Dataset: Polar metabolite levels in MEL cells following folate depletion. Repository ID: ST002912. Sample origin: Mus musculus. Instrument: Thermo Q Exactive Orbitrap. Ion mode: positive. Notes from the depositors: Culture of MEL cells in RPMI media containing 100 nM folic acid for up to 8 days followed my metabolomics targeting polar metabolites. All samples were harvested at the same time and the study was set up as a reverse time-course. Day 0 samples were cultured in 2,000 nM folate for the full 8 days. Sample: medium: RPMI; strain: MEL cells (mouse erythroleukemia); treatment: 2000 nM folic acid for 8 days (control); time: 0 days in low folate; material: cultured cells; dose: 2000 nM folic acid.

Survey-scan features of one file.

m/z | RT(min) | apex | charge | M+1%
768.550 | 4.21 | 5.6e4 | - | -
112.076 | 4.21 | 5.6e4 | - | -
276.195 | 4.24 | 5.2e5 | - | -
172.115 | 4.24 | 5.0e5 | - | -
203.102 | 4.24 | 4.3e5 | - | -
288.082 | 4.24 | 3.2e5 | - | -
219.134 | 4.24 | 1.6e5 | - | -
180.086 | 4.24 | 1.6e5 | - | -
242.222 | 4.24 | 1.1e5 | - | -
206.066 | 4.24 | 8.7e4 | - | -
129.102 | 4.24 | 7.5e4 | - | -
367.161 | 4.24 | 6.4e4 | - | -
200.237 | 4.24 | 6.1e4 | - | -
250.051 | 4.24 | 5.8e4 | - | -
464.206 | 4.24 | 5.7e4 | - | -
190.126 | 4.26 | 8.2e4 | - | -
744.552 | 4.26 | 5.6e4 | - | -
205.086 | 4.31 | 5.9e4 | - | -
191.048 | 4.34 | 4.0e5 | - | -
180.065 | 4.34 | 2.6e5 | - | -
175.107 | 4.34 | 7.0e4 | - | -
199.049 | 4.34 | 5.7e4 | - | -
125.107 | 4.34 | 5.7e4 | - | -
189.123 | 4.36 | 3.8e5 | - | -
234.077 | 4.36 | 3.3e5 | - | -
353.120 | 4.36 | 3.2e5 | - | -
98.071 | 4.36 | 1.4e5 | - | -
130.050 | 4.36 | 9.3e4 | - | -
155.081 | 4.36 | 7.7e4 | - | -
163.133 | 4.36 | 7.3e4 | - | -
692.557 | 4.36 | 6.9e4 | - | -
138.066 | 4.36 | 6.2e4 | - | -
148.982 | 4.36 | 6.2e4 | - | -
143.081 | 4.38 | 2.3e5 | - | -
203.183 | 4.41 | 7.0e4 | - | -
176.037 | 4.41 | 6.9e4 | - | -
774.597 | 4.41 | 5.9e4 | - | -
763.593 | 4.41 | 5.7e4 | - | -
260.160 | 4.43 | 9.4e4 | - | -
242.099 | 4.46 | 4.5e5 | - | -
227.085 | 4.46 | 9.0e4 | - | -
308.043 | 4.46 | 8.5e4 | - | -
70.065 | 4.46 | 7.4e4 | - | -
136.062 | 4.48 | 7.7e5 | 1 | 9
138.034 | 4.48 | 5.5e5 | - | -
290.153 | 4.48 | 4.2e5 | 1 | 17
88.021 | 4.48 | 2.0e5 | - | -
148.025 | 4.48 | 8.3e4 | - | -
223.107 | 4.48 | 7.4e4 | - | -
211.169 | 4.48 | 7.3e4 | - | -
90.055 | 4.48 | 6.9e4 | - | -
298.114 | 4.51 | 3.7e5 | - | -
152.057 | 4.51 | 2.0e5 | - | -
369.149 | 4.51 | 1.4e5 | - | -
178.072 | 4.51 | 1.2e5 | - | -
291.172 | 4.51 | 6.8e4 | - | -
159.168 | 4.51 | 6.7e4 | - | -
253.979 | 4.51 | 6.6e4 | - | -
205.086 | 4.51 | 6.2e4 | - | -
276.126 | 4.51 | 6.2e4 | - | -
219.142 | 4.53 | 1.4e5 | - | -
260.076 | 4.53 | 9.5e4 | - | -
267.077 | 4.53 | 8.0e4 | - | -
238.180 | 4.53 | 6.6e4 | - | -
174.077 | 4.53 | 5.8e4 | - | -
196.083 | 4.55 | 2.9e5 | - | -
250.180 | 4.55 | 8.2e4 | - | -
331.197 | 4.55 | 5.7e4 | - | -
260.185 | 4.55 | 5.7e4 | - | -
115.086 | 4.58 | 1.4e5 | - | -
265.175 | 4.58 | 1.0e5 | - | -
282.982 | 4.58 | 9.2e4 | - | -
648.461 | 4.58 | 8.5e4 | - | -
344.315 | 4.58 | 7.4e4 | - | -
282.102 | 4.58 | 2.7e5 | 1 | 5
129.104 | 4.60 | 6.6e5 | - | -
202.107 | 4.60 | 1.7e5 | - | -
246.098 | 4.60 | 1.6e5 | - | -
358.201 | 4.60 | 1.4e5 | - | -
222.149 | 4.60 | 1.1e5 | - | -
326.145 | 4.60 | 9.8e4 | - | -
286.139 | 4.60 | 7.7e4 | - | -
144.065 | 4.60 | 7.6e4 | - | -
361.208 | 4.60 | 7.4e4 | - | -
316.150 | 4.60 | 6.7e4 | - | -
152.082 | 4.60 | 6.3e4 | - | -
718.537 | 4.60 | 6.2e4 | - | -
550.628 | 4.60 | 5.8e4 | - | -
383.217 | 4.60 | 5.8e4 | - | -
166.072 | 4.63 | 6.3e5 | - | -
240.071 | 4.63 | 2.4e5 | - | -
234.982 | 4.63 | 1.9e5 | - | -
409.183 | 4.63 | 1.7e5 | - | -
240.142 | 4.63 | 1.2e5 | - | -
222.122 | 4.63 | 1.0e5 | - | -
100.112 | 4.63 | 8.8e4 | - | -
247.091 | 4.63 | 8.4e4 | - | -
279.093 | 4.63 | 6.1e4 | - | -
282.150 | 4.63 | 5.9e4 | - | -
118.082 | 4.65 | 3.1e5 | - | -
114.066 | 4.65 | 2.5e5 | - | -
140.082 | 4.65 | 2.3e5 | - | -
125.082 | 4.65 | 2.1e5 | - | -
73.076 | 4.65 | 1.9e5 | - | -
137.082 | 4.65 | 1.6e5 | - | -
647.458 | 4.65 | 1.5e5 | - | -
122.071 | 4.65 | 1.5e5 | - | -
361.173 | 4.65 | 1.5e5 | - | -
245.026 | 4.65 | 1.4e5 | - | -
101.071 | 4.65 | 1.2e5 | - | -
116.079 | 4.65 | 1.1e5 | - | -
178.053 | 4.65 | 1.0e5 | - | -
236.164 | 4.65 | 1.0e5 | - | -
103.955 | 4.65 | 8.2e4 | - | -
202.034 | 4.65 | 7.4e4 | - | -
137.046 | 4.65 | 7.0e4 | - | -
170.117 | 4.65 | 7.0e4 | - | -
258.073 | 4.65 | 6.3e4 | - | -
246.114 | 4.65 | 6.0e4 | - | -
274.201 | 4.65 | 6.0e4 | - | -
254.211 | 4.65 | 5.6e4 | - | -
139.067 | 4.67 | 2.5e5 | - | -
162.998 | 4.67 | 1.7e5 | - | -
336.195 | 4.67 | 7.8e4 | - | -
237.087 | 4.67 | 7.8e4 | - | -
155.118 | 4.67 | 6.1e4 | - | -
117.088 | 4.70 | 1.6e5 | - | -
356.279 | 4.70 | 7.8e4 | - | -
91.743 | 4.70 | 6.9e4 | - | -
193.159 | 4.70 | 6.4e4 | - | -
372.274 | 4.70 | 5.7e4 | - | -
289.055 | 4.72 | 3.4e5 | 1 | 16
216.142 | 4.72 | 1.5e5 | - | -
328.172 | 4.72 | 9.8e4 | - | -
184.097 | 4.72 | 7.5e4 | - | -
648.462 | 4.72 | 6.9e4 | - | -
334.113 | 4.75 | 3.8e5 | 1 | 16
708.511 | 4.75 | 3.3e5 | - | -
357.249 | 4.75 | 2.3e5 | - | -
364.136 | 4.75 | 1.2e5 | - | -
176.105 | 4.75 | 1.0e5 | - | -
570.457 | 4.75 | 8.5e4 | - | -
388.254 | 4.75 | 6.1e4 | - | -
268.103 | 4.75 | 5.7e4 | - | -
229.154 | 4.77 | 1.7e5 | - | -
193.083 | 4.77 | 1.3e5 | - | -
346.160 | 4.77 | 1.1e5 | - | -
247.166 | 4.80 | 9.7e4 | - | -
241.059 | 4.80 | 6.5e4 | - | -
190.126 | 4.80 | 6.0e4 | - | -
176.104 | 4.82 | 1.7e5 | - | -
160.153 | 4.82 | 6.2e4 | - | -
420.201 | 4.82 | 6.2e4 | - | -
360.180 | 4.82 | 6.1e4 | - | -
129.110 | 4.82 | 5.7e4 | - | -
227.139 | 4.84 | 4.4e5 | - | -
146.117 | 4.84 | 1.9e5 | - | -
175.116 | 4.84 | 1.5e5 | - | -
210.050 | 4.84 | 1.2e5 | - | -
203.048 | 4.84 | 8.9e4 | - | -
228.123 | 4.84 | 8.0e4 | - | -
421.335 | 4.84 | 6.7e4 | - | -
705.524 | 4.84 | 6.7e4 | - | -
298.346 | 4.84 | 5.7e4 | - | -
140.082 | 4.87 | 4.1e5 | - | -
267.008 | 4.87 | 3.3e5 | - | -
137.082 | 4.87 | 2.9e5 | - | -
112.087 | 4.87 | 2.9e5 | - | -
125.071 | 4.87 | 2.9e5 | - | -
73.076 | 4.87 | 2.8e5 | - | -
220.077 | 4.87 | 2.4e5 | - | -
140.079 | 4.87 | 2.3e5 | - | -
151.097 | 4.87 | 2.1e5 | - | -
122.071 | 4.87 | 1.7e5 | - | -
101.071 | 4.87 | 1.7e5 | - | -
165.113 | 4.87 | 1.5e5 | - | -
207.124 | 4.87 | 1.5e5 | - | -
204.087 | 4.87 | 1.0e5 | - | -
783.570 | 4.87 | 7.4e4 | - | -
789.617 | 4.87 | 7.0e4 | - | -
342.227 | 4.87 | 6.8e4 | - | -
343.295 | 4.87 | 6.5e4 | - | -
100.112 | 4.87 | 5.8e4 | - | -
236.051 | 4.87 | 5.6e4 | - | -
171.103 | 4.89 | 2.1e5 | - | -
198.096 | 4.89 | 7.9e4 | - | -
260.069 | 4.89 | 5.9e4 | - | -
91.743 | 4.89 | 5.8e4 | - | -
126.101 | 4.92 | 7.5e5 | - | -
121.084 | 4.92 | 3.7e5 | - | -
111.081 | 4.92 | 3.1e5 | - | -
174.107 | 4.92 | 1.2e5 | - | -
250.051 | 4.92 | 7.6e4 | - | -
159.168 | 4.92 | 7.2e4 | - | -
203.183 | 4.92 | 6.5e4 | - | -
284.331 | 4.92 | 6.3e4 | - | -
756.551 | 4.92 | 6.1e4 | - | -
306.300 | 4.92 | 5.9e4 | - | -
128.101 | 4.94 | 5.7e5 | - | -
158.090 | 4.94 | 1.8e5 | - | -
